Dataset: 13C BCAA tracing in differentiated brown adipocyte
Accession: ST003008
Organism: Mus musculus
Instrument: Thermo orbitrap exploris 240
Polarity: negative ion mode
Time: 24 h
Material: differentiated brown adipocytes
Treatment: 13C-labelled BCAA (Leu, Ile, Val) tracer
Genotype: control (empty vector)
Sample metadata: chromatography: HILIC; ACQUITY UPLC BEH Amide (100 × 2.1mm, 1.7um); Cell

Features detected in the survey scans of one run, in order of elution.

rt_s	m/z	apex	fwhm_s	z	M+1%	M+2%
188	403.1000	2.2e5	8	-	-	-
188	143.9915	1.7e5	17	-	-	-
188	229.1346	1.4e5	8	-	-	-
188	314.9281	8.9e4	15	-	-	-
189	99.0452	7.6e4	12	-	-	-
190	201.0256	7.1e5	21	1	13	17
190	341.1449	2.3e5	9	1	14	-
190	232.9248	2.1e5	17	-	-	-
190	267.0908	1.3e5	23	-	-	-
190	104.0620	9.3e4	11	-	-	-
191	209.9690	2.6e5	8	-	-	-
191	121.0507	2.2e5	7	-	-	-
191	129.0558	2.2e5	13	-	-	-
191	344.1194	1.8e5	12	-	-	-
191	236.9923	1.6e5	16	-	-	-
191	156.0014	1.4e5	24	-	-	-
191	196.9944	1.1e5	14	-	-	-
191	235.9738	1.1e5	21	-	-	-
191	299.0065	7.7e4	17	-	-	-
192	181.0718	2.4e5	7	-	-	-
192	162.9399	1.5e5	48	-	-	-
192	225.9268	1.2e5	27	-	-	-
193	97.0659	2.3e5	6	-	-	-
193	167.8366	2.3e5	3	-	-	-
193	204.9245	1.0e5	17	-	-	-
193	159.1027	8.2e4	11	-	-	-
193	94.9250	7.3e5	2	-	-	-
193	116.9725	3.9e5	7	-	-	-
193	185.0222	3.1e5	31	-	-	-
193	118.9696	1.3e5	10	-	-	-
193	135.9210	1.2e5	6	-	-	-
193	128.0102	1.1e5	5	-	-	-
193	135.0663	1.1e5	7	-	-	-
194	119.9471	1.1e6	7	-	-	-
194	223.0824	5.0e5	6	1	9	-
194	121.9441	3.6e5	7	-	-	-
194	195.9454	2.1e5	6	-	-	-
194	365.0705	1.7e5	11	1	19	44
194	177.9056	1.4e5	5	-	-	-
194	157.0273	1.4e5	5	-	-	-
194	182.9500	1.4e5	7	-	-	-
194	179.9027	1.0e5	5	-	-	-
195	115.0037	7.0e5	22	-	-	-
195	317.1011	5.9e5	6	1	12	34
195	176.0387	4.1e5	11	-	-	-
195	304.1127	3.8e5	6	1	18	-
195	200.0980	1.8e5	3	-	-	-
195	192.9586	1.6e5	7	-	-	-
195	247.0218	1.6e5	9	-	-	-
195	176.9811	1.3e5	6	-	-	-
195	225.0260	1.2e5	4	-	-	-
195	173.8857	1.2e5	6	-	-	-
195	171.8315	1.2e5	8	-	-	-
195	154.8808	1.1e5	6	-	-	-
195	208.8455	9.8e4	6	-	-	-
195	166.8605	9.2e4	5	-	-	-
195	214.0292	8.4e4	30	-	-	-
195	268.8012	8.2e4	4	-	-	-
195	197.9425	7.9e4	5	-	-	-
195	190.0258	7.8e4	16	-	-	-
196	167.8367	4.0e5	16	-	-	-
196	498.2897	3.4e5	4	1	28	-
196	128.9992	3.1e5	7	-	-	-
196	152.8837	3.0e5	5	-	-	-
196	150.8867	3.0e5	6	-	-	-
196	260.0348	2.6e5	7	1	20	10
196	130.9963	2.0e5	7	-	-	-
196	173.0041	1.9e5	5	-	-	-
196	171.8887	1.8e5	6	-	-	-
196	161.0356	1.4e5	12	-	-	-
196	229.0121	1.3e5	12	-	-	-
196	223.0289	1.2e5	5	-	-	-
196	301.0698	1.2e5	4	-	-	-
196	210.8422	1.1e5	4	-	-	-
196	168.8576	1.0e5	6	-	-	-
196	237.1012	9.9e4	3	-	-	-
196	329.1529	9.2e4	7	-	-	-
196	204.8254	9.2e4	6	-	-	-
196	340.0888	9.0e4	4	-	-	-
196	311.1018	8.8e4	10	-	-	-
196	168.9141	8.8e4	7	-	-	-
196	220.9711	7.5e4	7	-	-	-
197	96.9221	4.1e5	9	-	-	-
197	130.9573	3.8e5	11	-	-	-
197	110.8990	3.7e5	6	-	-	-
197	202.0723	3.7e5	22	-	-	-
197	96.9698	3.4e5	12	-	-	-
197	226.0125	2.7e5	15	-	-	-
197	481.2574	1.8e5	3	-	-	-
197	132.9544	1.7e5	7	-	-	-
197	361.0802	1.6e5	3	-	-	-
197	165.8374	1.6e5	17	-	-	-
197	334.0563	1.5e5	15	-	-	-
197	148.8639	1.5e5	9	-	-	-
197	256.9942	8.4e4	3	-	-	-
197	245.1295	7.7e4	3	-	-	-
197	173.8290	7.5e4	11	-	-	-
197	108.9020	5.8e5	9	-	-	-
197	359.0834	5.2e5	4	-	-	-
197	146.8668	4.1e5	9	-	-	-
